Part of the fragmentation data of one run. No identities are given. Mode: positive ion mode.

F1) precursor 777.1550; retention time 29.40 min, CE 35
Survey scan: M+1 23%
759.3430[0.10], 758.5660[0.04], 701.3524[0.20], 700.3401[0.04], 683.4038[0.03], 647.2787[1.00], 646.3610[0.19], 629.2574[0.03], 577.2874[0.03], 571.3766[0.36], 570.7029[0.11], 559.3629[0.06], 553.2487[0.03], 543.2945[0.03], 517.2507[0.02], 311.1750[0.04], 233.0944[0.03]

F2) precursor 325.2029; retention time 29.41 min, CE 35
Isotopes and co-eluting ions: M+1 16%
307.2334[1.00], 269.2648[0.08], 268.1568[0.10], 267.1782[0.09], 253.2053[0.04], 249.1087[0.36], 235.0961[0.31], 177.0075[0.16], 175.1354[0.02], 159.0447[0.02], 157.0616[0.11], 149.1224[0.05], 131.0822[0.02], 113.0838[0.03]

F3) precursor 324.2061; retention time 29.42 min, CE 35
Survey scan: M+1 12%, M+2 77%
307.2657[0.05], 306.2817[0.13], 268.2042[1.00], 249.2281[0.04], 248.1613[0.03], 235.2610[0.03], 234.1512[0.02], 212.1519[0.04], 177.0590[0.04]

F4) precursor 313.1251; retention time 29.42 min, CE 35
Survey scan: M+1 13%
295.1201[0.07], 277.9495[0.13], 276.8916[1.00], 267.0837[0.02], 259.0696[0.05], 249.0165[0.13], 232.0739[0.03], 230.9673[0.25], 183.0955[0.46], 165.0904[0.08], 137.0291[0.03], 127.0637[0.03], 105.0070[0.04]

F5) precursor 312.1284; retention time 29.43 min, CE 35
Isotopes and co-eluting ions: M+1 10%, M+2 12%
277.0640[1.00], 266.0338[0.02], 259.1024[0.05], 249.0850[0.10], 248.2703[0.02], 231.0269[0.26], 105.0745[0.03]

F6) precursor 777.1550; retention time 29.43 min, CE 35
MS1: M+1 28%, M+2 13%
759.4783[0.09], 758.3522[0.03], 701.4346[0.11], 700.7144[0.05], 683.3661[0.02], 647.2431[1.00], 646.1962[0.10], 629.3359[0.04], 571.3703[0.31], 570.6818[0.11], 559.4245[0.02], 553.2551[0.02], 542.7635[0.02], 517.1467[0.04], 311.2183[0.06]

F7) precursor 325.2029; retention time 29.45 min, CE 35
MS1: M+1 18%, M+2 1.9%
307.2210[1.00], 269.1875[0.16], 268.1681[0.25], 267.1692[0.10], 253.1562[0.05], 249.1132[0.38], 235.1125[0.33], 177.0364[0.15], 157.0565[0.11], 149.1138[0.06], 145.0237[0.02], 131.1486[0.03]

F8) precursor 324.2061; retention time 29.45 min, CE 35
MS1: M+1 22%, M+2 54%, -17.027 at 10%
307.2331[0.03], 306.2146[0.09], 268.1712[1.00], 249.2388[0.03], 235.2519[0.02], 212.1026[0.03]

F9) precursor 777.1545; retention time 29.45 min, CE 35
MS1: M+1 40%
759.1810[0.10], 701.3661[0.17], 700.5345[0.04], 683.3536[0.05], 647.2914[1.00], 646.3943[0.16], 637.2589[0.02], 629.2071[0.02], 577.3532[0.04], 571.2092[0.49], 570.1516[0.04], 559.2782[0.03], 553.1793[0.03], 467.2157[0.02], 311.1368[0.06]

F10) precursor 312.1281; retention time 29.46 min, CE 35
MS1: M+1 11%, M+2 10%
294.1498[0.03], 276.9198[1.00], 259.0674[0.06], 249.0305[0.09], 248.2617[0.03], 231.0733[0.22], 104.9602[0.02]

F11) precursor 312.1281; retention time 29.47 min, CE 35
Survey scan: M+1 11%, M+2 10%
295.1517[0.10], 277.9713[0.13], 276.9445[1.00], 267.1026[0.04], 260.1074[0.03], 259.1308[0.06], 249.9937[0.02], 248.9293[0.14], 232.1011[0.03], 231.0915[0.23], 183.0766[0.43], 165.0560[0.10], 137.0456[0.02], 104.9813[0.03]

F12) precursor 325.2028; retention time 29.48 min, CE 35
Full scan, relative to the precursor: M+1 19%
307.3101[1.00], 269.1949[0.24], 268.2395[0.47], 267.1871[0.10], 253.1881[0.04], 249.2395[0.36], 235.1289[0.31], 177.0321[0.15], 159.2006[0.02], 157.1700[0.10], 149.0540[0.05], 131.1377[0.03], 113.0844[0.02]

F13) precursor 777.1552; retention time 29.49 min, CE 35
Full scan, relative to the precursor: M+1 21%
759.3623[0.06], 758.5651[0.03], 701.3763[0.26], 683.3692[0.02], 682.5578[0.03], 647.3488[1.00], 646.3422[0.25], 629.3636[0.06], 571.2486[0.49], 559.2949[0.08], 525.3850[0.02], 311.2395[0.07], 232.9684[0.03]

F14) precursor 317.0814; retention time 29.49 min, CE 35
299.0307[0.34], 296.3307[0.02], 289.1815[0.05], 281.0786[0.07], 279.2587[0.03], 276.1438[0.03], 275.0041[0.03], 274.3186[0.03], 273.2284[0.47], 271.2292[0.08], 257.1375[0.04], 255.1880[0.04], 231.2009[0.03], 227.0706[0.04], 213.0053[0.05], 203.0090[0.04], 195.0577[0.43], 185.1031[0.17], 161.1879[0.05], 155.0232[0.03], 137.0759[0.03], 123.0116[1.00]

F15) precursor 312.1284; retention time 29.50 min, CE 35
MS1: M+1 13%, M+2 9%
294.0761[0.07], 276.9711[1.00], 270.9593[0.03], 266.1239[0.03], 259.1153[0.03], 249.1333[0.11], 231.0037[0.17], 104.9716[0.02]

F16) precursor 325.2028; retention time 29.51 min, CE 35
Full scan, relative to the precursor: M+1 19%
307.2413[0.86], 269.2383[0.26], 268.2247[1.00], 267.1365[0.09], 253.2506[0.04], 249.1682[0.33], 235.1411[0.29], 212.1003[0.04], 177.1172[0.15], 157.0640[0.11], 149.1048[0.05], 131.1341[0.03], 113.0108[0.02]

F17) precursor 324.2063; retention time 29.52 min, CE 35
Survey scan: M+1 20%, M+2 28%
306.1766[0.04], 268.2000[1.00], 212.0965[0.04]

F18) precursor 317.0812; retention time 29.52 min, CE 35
299.2269[0.17], 294.2241[0.03], 289.0648[0.06], 281.2240[0.05], 276.1733[0.07], 273.1311[0.32], 271.3393[0.04], 252.1012[0.03], 231.1444[0.03], 226.9977[0.04], 213.1265[0.02], 203.0506[0.03], 195.1088[0.37], 185.0855[0.23], 172.9984[0.04], 136.8834[0.03], 122.9348[1.00]

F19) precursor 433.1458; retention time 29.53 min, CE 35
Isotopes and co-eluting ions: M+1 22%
415.2138[0.53], 414.2719[0.08], 397.1865[0.08], 387.4735[0.04], 367.2951[0.03], 343.0333[0.04], 325.3180[0.15], 324.7145[0.04], 301.1453[1.00], 295.1529[0.20], 285.1614[0.27], 283.0832[0.18], 271.1396[0.33], 267.1793[0.04], 265.0669[0.07], 259.0158[0.10], 253.1265[0.04], 247.1487[0.11], 241.1387[0.04], 205.0476[0.07], 162.9212[0.05], 139.0657[0.42]

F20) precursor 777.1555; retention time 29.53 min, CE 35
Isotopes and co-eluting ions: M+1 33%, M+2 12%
758.9935[0.09], 701.2591[0.17], 700.2720[0.03], 683.3589[0.02], 647.3706[1.00], 646.2057[0.15], 571.3616[0.37], 570.6691[0.07], 559.2377[0.06], 553.1344[0.03], 525.4181[0.02], 517.3091[0.03], 311.2129[0.04]

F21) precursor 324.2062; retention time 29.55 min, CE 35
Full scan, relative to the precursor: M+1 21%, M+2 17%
306.1860[0.04], 268.2005[1.00], 212.0874[0.03]

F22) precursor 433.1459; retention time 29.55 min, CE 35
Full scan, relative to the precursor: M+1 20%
415.3727[0.58], 414.2841[0.11], 397.1776[0.08], 355.3237[0.05], 325.2320[0.21], 301.0877[1.00], 299.2236[0.04], 295.0539[0.26], 285.2486[0.25], 283.0991[0.26], 277.0583[0.06], 271.2480[0.25], 267.2019[0.06], 265.1216[0.08], 259.0184[0.07], 253.0110[0.06], 247.1952[0.10], 241.0309[0.06], 235.0540[0.06], 181.1033[0.11], 150.9729[0.04], 139.0833[0.44]

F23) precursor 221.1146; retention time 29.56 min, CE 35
203.0750[1.00], 185.0692[0.31], 175.0963[0.08], 116.9459[0.05], 90.9684[0.40], 72.9475[0.02]

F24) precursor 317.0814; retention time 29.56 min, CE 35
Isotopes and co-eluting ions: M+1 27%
308.2771[0.06], 299.1185[0.35], 296.2476[0.03], 288.2082[0.04], 287.1199[0.03], 286.3517[0.02], 281.1954[0.07], 276.2077[0.09], 273.1442[0.35], 271.1268[0.07], 270.3187[0.03], 255.1559[0.03], 247.0464[0.03], 245.1381[0.03], 231.2905[0.04], 227.0247[0.02], 203.1242[0.02], 195.0631[0.35], 185.1749[0.44], 172.9980[0.04], 155.0246[0.04], 122.9494[1.00]

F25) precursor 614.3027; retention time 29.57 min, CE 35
604.6240[0.24], 597.1953[0.12], 596.4683[0.51], 595.3419[1.00], 539.9195[0.13], 525.0474[0.09], 512.2045[0.13], 491.3422[0.11], 483.2355[0.10], 481.2684[0.13], 476.1837[0.11], 470.9468[0.09], 458.0302[0.09], 451.2847[0.41], 433.1658[0.20], 411.4691[0.14], 410.3686[0.25], 409.3309[0.48], 393.2620[0.15], 391.2312[0.56], 366.2917[0.11], 287.0848[0.26]

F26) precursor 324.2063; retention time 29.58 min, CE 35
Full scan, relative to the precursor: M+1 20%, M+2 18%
306.2031[0.03], 268.1886[1.00], 212.0717[0.03]

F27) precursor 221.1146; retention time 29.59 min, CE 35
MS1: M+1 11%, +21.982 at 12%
203.0557[1.00], 185.1386[0.26], 175.1382[0.05], 116.9580[0.05], 91.0026[0.37], 72.9042[0.03]

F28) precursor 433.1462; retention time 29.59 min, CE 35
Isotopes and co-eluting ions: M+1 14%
415.1476[0.77], 397.1997[0.14], 379.4256[0.02], 325.2915[0.29], 301.2628[1.00], 294.9630[0.18], 285.2530[0.21], 283.1048[0.13], 276.9355[0.03], 271.2107[0.20], 267.1387[0.04], 265.1666[0.14], 258.9662[0.05], 253.1787[0.04], 247.1712[0.12], 241.1156[0.05], 204.9775[0.04], 181.1092[0.06], 175.0411[0.03], 163.1236[0.03], 144.9831[0.06], 138.9844[0.42]

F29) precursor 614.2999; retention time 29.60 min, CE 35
596.5683[0.48], 595.4526[0.59], 577.3060[0.32], 573.5806[0.21], 525.5096[0.24], 491.3334[0.21], 484.3632[0.21], 482.2526[0.37], 481.3773[0.93], 476.4175[0.16], 467.5666[0.17], 463.4865[0.25], 453.8033[0.51], 452.4347[0.27], 451.4910[0.61], 421.2043[0.20], 409.2142[1.00], 397.2255[0.22], 377.0865[0.18], 375.1104[0.18], 303.1287[0.15], 277.2689[0.31]

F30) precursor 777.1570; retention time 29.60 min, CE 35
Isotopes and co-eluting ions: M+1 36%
759.5067[0.09], 701.3095[0.11], 700.2939[0.02], 683.2651[0.04], 647.3780[1.00], 646.5290[0.15], 629.2432[0.04], 572.1462[0.03], 571.1577[0.42], 570.1836[0.03], 559.3571[0.07], 553.1403[0.03], 506.9056[0.02], 337.0285[0.03], 311.1982[0.06]

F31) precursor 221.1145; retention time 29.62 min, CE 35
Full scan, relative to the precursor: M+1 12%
203.0471[1.00], 185.1036[0.28], 175.1104[0.05], 116.9773[0.05], 90.9469[0.39], 72.9676[0.03]

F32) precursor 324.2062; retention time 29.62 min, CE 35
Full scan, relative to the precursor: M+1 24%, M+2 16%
306.2382[0.02], 268.2005[1.00], 212.1173[0.03]

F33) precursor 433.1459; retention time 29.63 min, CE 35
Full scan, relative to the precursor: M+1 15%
415.3897[1.00], 414.4597[0.18], 397.2774[0.06], 394.9983[0.04], 379.4395[0.06], 355.2939[0.04], 325.2469[0.37], 301.1478[0.87], 295.0346[0.26], 285.1663[0.17], 283.0525[0.12], 277.1623[0.04], 271.0358[0.22], 267.2219[0.07], 264.9750[0.10], 259.1382[0.08], 253.1810[0.08], 247.1153[0.11], 241.1374[0.05], 181.1202[0.06], 145.1201[0.06], 139.0607[0.35]

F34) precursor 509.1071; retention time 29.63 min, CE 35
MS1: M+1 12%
491.2319[0.43], 473.1542[0.18], 455.2197[0.07], 423.0955[0.03], 379.1718[0.04], 361.1909[0.03], 351.2580[0.05], 347.1979[0.05], 303.1543[0.05], 261.0216[1.00], 171.0332[0.60]

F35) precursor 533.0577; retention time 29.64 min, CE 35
515.4373[0.06], 487.1175[1.00], 486.5068[0.14], 468.9760[0.03], 456.9796[0.25], 451.1485[0.06], 401.1990[0.07], 371.2230[0.03], 357.3959[0.03], 356.2684[0.02], 355.1133[0.21], 352.8573[0.05], 349.0417[0.15], 335.1788[0.03], 331.0926[0.03], 319.0496[0.06]

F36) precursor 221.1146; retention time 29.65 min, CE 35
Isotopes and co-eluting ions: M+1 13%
203.0645[1.00], 185.0842[0.26], 175.1857[0.05], 117.0709[0.05], 90.9330[0.37], 72.9777[0.02]

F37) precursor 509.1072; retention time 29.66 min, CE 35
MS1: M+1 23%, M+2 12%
491.2719[0.47], 473.3053[0.23], 455.2882[0.09], 433.2468[0.02], 351.2500[0.05], 347.1774[0.04], 303.1201[0.08], 260.9941[1.00], 170.9607[0.66]

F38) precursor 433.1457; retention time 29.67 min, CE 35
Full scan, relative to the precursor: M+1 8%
415.3730[0.96], 414.3971[0.19], 397.2874[0.17], 389.1947[0.04], 386.1623[0.04], 355.3892[0.04], 325.1994[0.39], 301.0980[1.00], 295.1196[0.24], 285.2010[0.14], 283.1416[0.09], 277.0984[0.06], 270.9848[0.23], 267.2537[0.06], 265.2475[0.06], 259.1004[0.06], 253.1269[0.06], 247.0874[0.11], 241.1765[0.05], 181.1171[0.04], 139.0343[0.23], 126.9948[0.03]

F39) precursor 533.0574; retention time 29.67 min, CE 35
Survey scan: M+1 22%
515.5970[0.02], 514.8265[0.03], 486.9507[1.00], 469.0538[0.03], 457.1123[0.20], 451.1047[0.04], 401.1400[0.07], 355.2139[0.19], 352.9788[0.05], 349.0671[0.13], 319.0353[0.03]

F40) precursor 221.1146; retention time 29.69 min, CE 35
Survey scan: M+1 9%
203.0629[1.00], 185.0601[0.27], 175.0780[0.04], 116.9895[0.05], 90.9413[0.38], 72.9949[0.03]

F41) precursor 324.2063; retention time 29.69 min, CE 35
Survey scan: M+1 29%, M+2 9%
268.1945[1.00], 212.1605[0.03]

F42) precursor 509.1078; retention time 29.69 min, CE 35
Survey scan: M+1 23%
491.3318[0.36], 490.7302[0.05], 473.3018[0.23], 455.1832[0.09], 419.1766[0.02], 351.2053[0.04], 347.1948[0.06], 303.1249[0.09], 261.0435[1.00], 259.9492[0.02], 171.0457[0.73]

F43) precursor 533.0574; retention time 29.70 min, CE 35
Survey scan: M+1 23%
515.2588[0.03], 486.9698[1.00], 469.0358[0.03], 457.0764[0.20], 451.0566[0.05], 400.9702[0.08], 355.1149[0.18], 353.1106[0.03], 349.1171[0.16], 335.0247[0.04], 331.1496[0.02], 319.1172[0.03]

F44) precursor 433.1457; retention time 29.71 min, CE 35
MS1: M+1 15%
425.0038[0.04], 423.7406[0.06], 415.3566[1.00], 414.2816[0.16], 397.4170[0.08], 396.4159[0.08], 387.2926[0.10], 379.3553[0.06], 325.2842[0.70], 301.2084[0.51], 295.1970[0.21], 285.2241[0.24], 283.1982[0.09], 276.9754[0.04], 271.1917[0.14], 267.1528[0.06], 265.1263[0.12], 247.1003[0.13], 235.2187[0.04], 233.1310[0.05], 181.1079[0.11], 139.0031[0.29]

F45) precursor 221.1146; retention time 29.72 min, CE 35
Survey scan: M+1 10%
203.0464[1.00], 185.1487[0.29], 175.1293[0.05], 117.0067[0.05], 90.9309[0.41], 72.9877[0.02]

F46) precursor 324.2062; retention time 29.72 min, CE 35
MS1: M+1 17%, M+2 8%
268.1776[1.00], 212.1703[0.03]

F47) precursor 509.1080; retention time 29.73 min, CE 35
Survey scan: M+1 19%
491.3149[0.43], 490.6942[0.09], 473.2586[0.31], 463.3101[0.02], 455.1857[0.07], 361.2581[0.03], 351.1907[0.05], 347.1250[0.06], 303.1760[0.06], 261.0406[1.00], 171.0366[0.80], 143.1044[0.03]

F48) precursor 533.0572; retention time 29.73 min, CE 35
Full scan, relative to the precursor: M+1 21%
515.3194[0.02], 487.0463[1.00], 457.0502[0.20], 451.1434[0.04], 401.0667[0.05], 356.2440[0.02], 355.1167[0.14], 352.9104[0.05], 349.1704[0.15], 335.0073[0.02], 319.0777[0.03]

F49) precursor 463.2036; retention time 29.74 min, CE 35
445.2262[0.29], 444.1370[0.04], 419.1938[0.07], 416.9756[0.05], 349.1623[0.03], 333.2423[0.05], 329.1987[0.26], 315.2579[0.06], 304.0484[0.02], 301.1456[0.05], 248.9637[0.05], 243.1031[1.00], 225.1886[0.02], 217.1696[0.04]

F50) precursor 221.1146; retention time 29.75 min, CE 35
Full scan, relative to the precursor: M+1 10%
203.0746[1.00], 185.0725[0.28], 175.1888[0.04], 117.0420[0.05], 90.9307[0.40], 72.9841[0.03]

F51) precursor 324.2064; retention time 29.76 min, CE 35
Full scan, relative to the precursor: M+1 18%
268.1699[1.00], 212.1313[0.03]

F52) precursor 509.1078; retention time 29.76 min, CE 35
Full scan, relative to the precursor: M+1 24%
499.5223[0.02], 491.1517[0.44], 473.3148[0.22], 455.2576[0.05], 422.9744[0.02], 386.8807[0.02], 379.2307[0.04], 375.1488[0.02], 351.1218[0.05], 347.1873[0.05], 303.1130[0.05], 261.0109[1.00], 171.0370[0.65]

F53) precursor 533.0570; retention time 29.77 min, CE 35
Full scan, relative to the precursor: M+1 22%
515.2319[0.03], 486.9839[1.00], 469.2775[0.04], 457.0577[0.19], 451.1515[0.04], 401.0822[0.06], 355.2114[0.12], 352.7390[0.04], 349.1202[0.15], 319.1805[0.04]

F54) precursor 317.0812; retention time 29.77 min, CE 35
308.0399[0.03], 298.9981[0.29], 289.1519[0.04], 288.3487[0.02], 281.0556[0.08], 276.1725[0.12], 273.0145[0.05], 257.0810[0.02], 253.0756[0.03], 202.8347[0.02], 195.0444[0.31], 185.1587[0.02], 173.0562[0.03], 168.9050[0.04], 155.0102[0.05], 123.0257[1.00]

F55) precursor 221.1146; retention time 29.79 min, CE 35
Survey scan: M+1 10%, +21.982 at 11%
203.0553[1.00], 185.0443[0.29], 175.0735[0.06], 117.0493[0.05], 91.0060[0.41], 73.0011[0.03]

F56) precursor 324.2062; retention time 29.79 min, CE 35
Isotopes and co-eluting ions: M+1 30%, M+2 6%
268.1960[1.00], 212.1016[0.03]

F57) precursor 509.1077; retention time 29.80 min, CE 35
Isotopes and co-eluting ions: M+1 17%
491.3612[0.45], 490.7126[0.14], 473.1711[0.29], 463.3011[0.02], 455.4113[0.04], 429.0705[0.02], 423.1835[0.03], 405.1063[0.02], 379.3148[0.04], 360.8871[0.03], 351.2873[0.02], 347.1295[0.03], 346.1635[0.03], 303.1567[0.03], 261.0671[1.00], 171.0215[0.82]

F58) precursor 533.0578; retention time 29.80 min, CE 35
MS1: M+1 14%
514.9615[0.03], 486.9608[1.00], 456.9910[0.20], 451.0616[0.05], 401.1519[0.08], 355.1583[0.16], 349.1424[0.13]

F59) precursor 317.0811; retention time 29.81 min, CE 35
302.1505[0.02], 299.1481[0.22], 298.1517[0.05], 289.1086[0.05], 281.2119[0.11], 276.1878[0.12], 273.1545[0.03], 271.0749[0.06], 255.1877[0.05], 253.0943[0.06], 235.2226[0.02], 233.0095[0.02], 195.0088[0.36], 155.0447[0.15], 122.9433[1.00]

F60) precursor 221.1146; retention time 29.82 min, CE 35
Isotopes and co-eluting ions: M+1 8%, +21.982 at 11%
203.0550[1.00], 185.1670[0.27], 175.0775[0.05], 117.0100[0.05], 90.9570[0.38], 72.9906[0.02]

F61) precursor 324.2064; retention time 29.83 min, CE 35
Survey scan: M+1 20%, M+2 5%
268.1707[1.00], 212.1058[0.03]

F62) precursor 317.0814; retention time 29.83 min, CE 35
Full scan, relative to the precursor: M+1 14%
299.3130[0.25], 298.6837[0.06], 293.7744[0.05], 281.1146[0.06], 276.1326[0.12], 273.0310[0.04], 271.0702[0.05], 255.1672[0.02], 253.1469[0.07], 203.0245[0.04], 195.0897[0.47], 155.0044[0.26], 149.0862[0.02], 122.9625[1.00]

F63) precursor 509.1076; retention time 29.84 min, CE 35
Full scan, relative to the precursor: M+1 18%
491.1717[0.45], 473.1895[0.26], 471.4621[0.02], 455.2290[0.05], 387.0470[0.03], 379.2061[0.03], 378.2563[0.03], 351.0524[0.06], 303.0532[0.07], 287.0710[0.02], 261.0975[1.00], 170.9207[0.71]

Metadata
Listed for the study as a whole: Petroselinum crispum, blank sample
MS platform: LTQ-FT (Thermo Fisher Scientific)
Sample: tissue: root; cultivar: Paramount; treatment: cultivation shelf grown, 15N labeled; organism: Petroselinum crispum
Study: LC-MS analysis of parsley
